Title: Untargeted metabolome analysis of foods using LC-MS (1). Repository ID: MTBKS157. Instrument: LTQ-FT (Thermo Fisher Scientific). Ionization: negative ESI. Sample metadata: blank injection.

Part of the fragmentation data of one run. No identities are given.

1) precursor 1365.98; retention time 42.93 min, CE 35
1206.11	100

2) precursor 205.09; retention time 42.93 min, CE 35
187.02	100

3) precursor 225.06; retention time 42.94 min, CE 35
180.80	5
207.02	100
209.05	17

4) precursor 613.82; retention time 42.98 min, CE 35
305.24	16
393.06	18
468.02	11
478.35	27
494.32	11
498.70	12
524.97	16
539.95	15
542.61	11
546.06	11
558.51	50
559.93	13
568.00	67
568.80	50
569.93	100
572.65	21
581.26	62
594.41	23
595.81	71
596.59	35
604.34	99
605.36	14

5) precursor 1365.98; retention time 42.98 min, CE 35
1326.93	100

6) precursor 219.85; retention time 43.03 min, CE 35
175.07	14
201.11	100
201.97	33
203.30	5

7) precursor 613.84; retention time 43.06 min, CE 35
278.33	19
326.39	22
451.65	30
455.47	24
485.35	11
488.83	12
500.06	14
523.20	44
526.88	20
551.29	21
552.62	15
566.79	15
567.89	27
568.69	18
569.71	64
577.10	100
581.35	16
585.96	21
593.32	15
595.46	71
596.28	65
604.60	17

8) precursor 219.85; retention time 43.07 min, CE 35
173.00	8
175.08	12
201.15	100
201.99	32
204.89	5
219.91	5

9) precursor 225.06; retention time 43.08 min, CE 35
207.02	100
209.02	10

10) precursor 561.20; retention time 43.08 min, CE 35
268.91	7
318.30	11
352.81	11
404.89	15
459.26	86
475.28	10
485.72	16
489.18	56
493.17	9
497.11	11
499.97	80
512.56	39
514.93	100
516.16	67
523.92	12
531.04	48
538.56	9
541.23	40
543.11	27
543.74	9
544.51	24
551.99	10

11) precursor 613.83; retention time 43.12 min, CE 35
357.29	16
481.12	21
511.15	37
523.15	48
532.79	52
537.35	41
540.85	32
545.18	11
556.20	81
566.85	18
568.13	91
569.48	27
577.83	24
581.48	15
586.87	32
589.83	19
595.49	100
605.40	7

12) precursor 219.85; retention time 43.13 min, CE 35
172.79	20
175.02	5
201.09	100
202.02	36
202.93	8

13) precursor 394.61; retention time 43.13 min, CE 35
211.16	21
235.00	14
247.35	10
296.98	12
299.98	21
305.71	15
306.95	22
322.58	21
323.50	51
329.84	30
332.10	29
337.18	15
347.31	11
349.17	42
349.98	22
351.06	34
353.12	25
357.12	19
358.11	18
359.15	27
376.83	100
386.14	47

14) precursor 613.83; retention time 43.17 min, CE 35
339.16	17
381.24	20
466.04	5
513.12	11
515.96	18
518.62	7
549.67	12
551.86	5
567.76	100
569.06	12
570.03	7
576.61	8
583.91	6
590.68	70
594.97	11
596.03	64
604.84	15
613.92	7

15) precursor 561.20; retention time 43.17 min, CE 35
385.28	12
417.91	18
427.08	15
430.47	24
436.87	8
472.25	15
485.19	6
487.05	12
492.68	14
502.83	10
514.94	41
516.11	12
517.29	12
518.19	18
538.03	49
542.55	100
543.25	69
543.94	17
548.64	8
551.67	58
552.36	5
560.99	7

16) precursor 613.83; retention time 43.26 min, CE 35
247.03	9
257.03	7
342.91	11
445.15	21
485.95	7
487.92	33
525.96	5
528.92	9
543.62	20
567.89	100
569.62	27
573.74	25
574.53	40
581.80	7
590.38	7
591.11	25
592.25	24
593.83	7
595.26	86
604.18	23
610.44	19
614.00	34

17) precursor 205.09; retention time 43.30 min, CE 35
187.05	100

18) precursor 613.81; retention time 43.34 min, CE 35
285.36	17
416.05	46
469.11	11
511.35	23
515.03	13
518.12	16
524.19	14
528.61	20
534.70	15
543.15	10
545.86	24
559.76	29
566.12	12
567.61	100
570.07	21
577.57	14
593.87	34
595.04	58
595.94	24
597.24	21
606.58	25
613.76	25

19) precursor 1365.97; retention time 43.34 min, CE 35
705.36	16
1106.21	100
1206.32	24

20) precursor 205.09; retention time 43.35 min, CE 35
160.91	6
187.01	100

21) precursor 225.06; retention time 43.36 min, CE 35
207.08	100
208.97	16

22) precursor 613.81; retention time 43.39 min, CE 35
329.03	5
343.21	7
397.24	14
429.11	10
465.26	9
510.21	6
517.68	22
525.00	6
527.47	5
536.41	15
541.13	24
551.00	8
567.81	86
569.46	26
570.24	80
595.15	20
595.87	100
598.91	7
604.31	28

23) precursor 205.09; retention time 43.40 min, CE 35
161.12	4
187.08	100

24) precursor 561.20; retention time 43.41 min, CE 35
259.22	18
425.58	16
429.28	20
453.21	23
460.31	23
463.93	17
481.18	16
490.07	19
497.33	16
498.23	39
513.07	17
515.12	91
515.82	27
517.07	65
528.30	17
529.47	38
538.32	77
542.76	100
543.49	37
551.41	25
552.03	73
560.90	29

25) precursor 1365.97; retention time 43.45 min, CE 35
427.63	100
580.24	36
1310.23	28

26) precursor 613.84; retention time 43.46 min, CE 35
327.19	10
375.17	16
385.71	16
469.50	8
482.84	20
525.10	20
527.90	41
545.86	40
551.10	8
555.76	9
567.20	100
568.15	9
569.33	28
571.35	20
572.67	32
586.38	32
595.25	38
595.98	37
613.45	8

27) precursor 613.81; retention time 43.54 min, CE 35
341.30	15
381.34	34
466.00	59
468.77	17
491.43	18
523.75	24
526.30	42
538.92	17
550.91	29
555.94	74
566.98	70
567.92	77
569.61	80
571.77	26
572.82	25
577.24	32
578.68	15
582.30	41
590.81	100
595.17	41
595.89	83
604.81	50

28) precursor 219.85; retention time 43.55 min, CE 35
172.97	5
174.98	7
201.10	100
202.02	43

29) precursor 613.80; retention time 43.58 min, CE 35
285.10	11
319.31	12
335.00	16
411.12	9
463.05	14
517.44	26
519.77	54
526.25	28
528.97	17
529.70	10
539.19	10
567.02	19
569.07	57
569.96	19
570.78	10
584.58	21
588.31	12
590.74	24
593.75	16
594.83	100
595.83	23
604.34	73

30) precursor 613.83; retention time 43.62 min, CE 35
386.46	35
463.11	37
515.28	51
525.92	73
540.08	21
550.10	75
552.80	30
567.20	17
568.24	80
569.57	36
570.36	66
584.59	38
590.79	71
595.28	42
595.93	71
599.05	20
604.57	100

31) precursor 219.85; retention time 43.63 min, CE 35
172.94	5
173.85	6
174.96	5
201.05	100
201.93	53

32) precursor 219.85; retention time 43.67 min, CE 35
175.06	9
201.05	100
201.92	52
203.09	5

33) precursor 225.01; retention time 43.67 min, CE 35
207.12	100
209.02	71

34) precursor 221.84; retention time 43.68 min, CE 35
177.04	15
177.99	24
179.33	7
184.69	5
192.72	13
202.85	88
203.94	100
205.99	18
221.90	19

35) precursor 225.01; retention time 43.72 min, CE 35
207.10	100
209.05	96

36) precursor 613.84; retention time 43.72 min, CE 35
218.86	4
367.93	6
412.22	5
453.82	9
498.95	32
501.88	19
509.02	21
517.46	10
523.84	18
540.13	25
549.20	24
552.99	31
567.55	34
570.20	42
581.55	9
590.88	52
592.06	64
593.14	10
593.76	8
595.36	100
596.46	51
613.72	38

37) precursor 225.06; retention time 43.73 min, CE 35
207.06	99
208.97	100

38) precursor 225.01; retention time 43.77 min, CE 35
207.11	85
208.94	100

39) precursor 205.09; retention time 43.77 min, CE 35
187.04	100

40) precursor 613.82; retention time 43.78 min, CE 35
295.05	22
467.09	16
484.16	46
524.98	19
545.87	15
548.99	33
550.07	13
551.12	43
556.81	30
563.47	100
565.63	22
566.82	13
567.71	51
568.80	49
575.08	16
576.36	29
577.24	54
581.36	20
595.93	60
596.62	49
604.31	26
613.56	58

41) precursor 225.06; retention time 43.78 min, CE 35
181.05	5
207.08	83
209.06	100

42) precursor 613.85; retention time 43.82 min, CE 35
324.69	12
407.38	21
474.17	15
522.81	19
525.12	8
541.03	13
556.11	12
556.99	14
566.62	10
567.89	100
570.47	25
571.07	13
572.52	9
575.51	33
577.16	8
581.86	15
583.11	40
590.09	36
594.71	58
595.83	22
599.01	22
605.03	16

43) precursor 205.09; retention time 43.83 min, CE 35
187.12	100

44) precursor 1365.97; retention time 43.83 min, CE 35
1206.28	12
1345.51	100

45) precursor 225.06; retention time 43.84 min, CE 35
207.10	91
209.02	100

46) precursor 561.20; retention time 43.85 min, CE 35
148.01	13
318.15	7
334.93	15
353.09	6
450.90	15
473.00	6
473.91	12
474.66	19
488.74	12
508.91	15
512.75	9
515.05	28
515.98	12
517.33	20
524.84	7
529.01	16
539.22	19
543.01	100
543.79	10
551.27	17
552.23	28
560.90	31

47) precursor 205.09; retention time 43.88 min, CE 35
187.11	100

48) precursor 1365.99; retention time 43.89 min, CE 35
1206.27	62
1366.23	100

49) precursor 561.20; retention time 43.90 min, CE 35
218.96	5
301.11	4
371.16	16
414.87	5
459.99	53
473.11	12
473.89	9
488.86	12
500.96	6
507.40	4
508.99	68
516.97	22
525.91	7
529.27	6
535.72	12
538.32	5
541.02	14
542.77	100
543.84	6
550.87	21
552.29	37
560.91	8

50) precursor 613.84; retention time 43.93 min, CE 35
388.82	6
524.65	8
525.79	8
533.06	8
540.86	68
558.83	34
566.84	67
567.73	31
569.14	7
570.02	53
572.34	11
575.31	7
576.56	25
577.20	6
577.88	10
581.46	50
584.48	8
592.93	10
595.47	59
596.12	35
605.28	100
613.69	30

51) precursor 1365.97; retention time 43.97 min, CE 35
1362.32	64
1366.10	100

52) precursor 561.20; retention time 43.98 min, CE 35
268.86	25
283.21	7
309.24	11
323.20	13
462.10	12
464.73	7
470.13	27
473.57	26
474.19	9
474.87	13
486.18	8
496.88	14
498.15	11
506.17	22
515.03	100
517.22	16
529.53	44
533.80	28
536.98	8
542.92	98
551.36	11
552.14	39

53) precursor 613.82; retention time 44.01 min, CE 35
326.90	9
357.25	22
421.21	43
425.09	59
517.04	17
522.99	35
526.04	11
542.88	28
567.57	100
568.73	59
569.93	22
571.91	38
575.72	13
577.28	68
581.96	16
582.73	8
584.65	11
594.97	65
595.99	54
596.90	10
597.97	13
605.18	33

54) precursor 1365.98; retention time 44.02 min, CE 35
1206.15	100
1322.06	78

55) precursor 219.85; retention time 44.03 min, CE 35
173.00	4
175.04	13
201.06	100
202.01	37

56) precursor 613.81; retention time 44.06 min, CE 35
429.60	17
453.99	11
520.91	20
523.37	14
525.85	48
545.23	16
545.90	9
546.87	18
552.13	49
555.84	20
567.15	76
567.94	100
570.78	39
574.04	29
575.83	43
590.88	17
593.22	20
594.73	82
595.44	80
596.15	35
611.16	15
613.70	27

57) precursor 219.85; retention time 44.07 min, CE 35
172.89	12
175.07	13
201.08	100
202.08	47

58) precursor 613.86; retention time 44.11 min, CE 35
319.52	5
396.44	4
412.30	23
427.81	11
439.16	9
455.20	10
466.93	11
479.84	9
511.13	33
521.57	27
525.84	13
532.86	5
539.44	10
544.78	25
558.67	9
566.89	42
568.31	27
586.30	5
595.13	12
596.16	100
605.33	73
613.94	11

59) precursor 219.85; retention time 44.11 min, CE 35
172.94	8
175.01	8
176.11	6
201.05	100
201.96	33

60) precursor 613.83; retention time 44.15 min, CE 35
317.07	19
383.19	19
408.42	11
442.57	18
467.95	29
481.21	27
518.19	23
523.17	27
525.78	8
540.82	22
545.08	25
545.81	11
567.13	39
568.95	79
572.34	12
577.94	12
594.75	9
595.55	100
596.37	45
602.41	17
605.18	90
613.88	31

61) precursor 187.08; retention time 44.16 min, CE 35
74.76	5
129.00	8
141.15	5
142.95	31
169.10	17
170.99	100

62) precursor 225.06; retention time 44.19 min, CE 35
207.09	100
208.97	21

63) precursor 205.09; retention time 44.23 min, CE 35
187.05	100
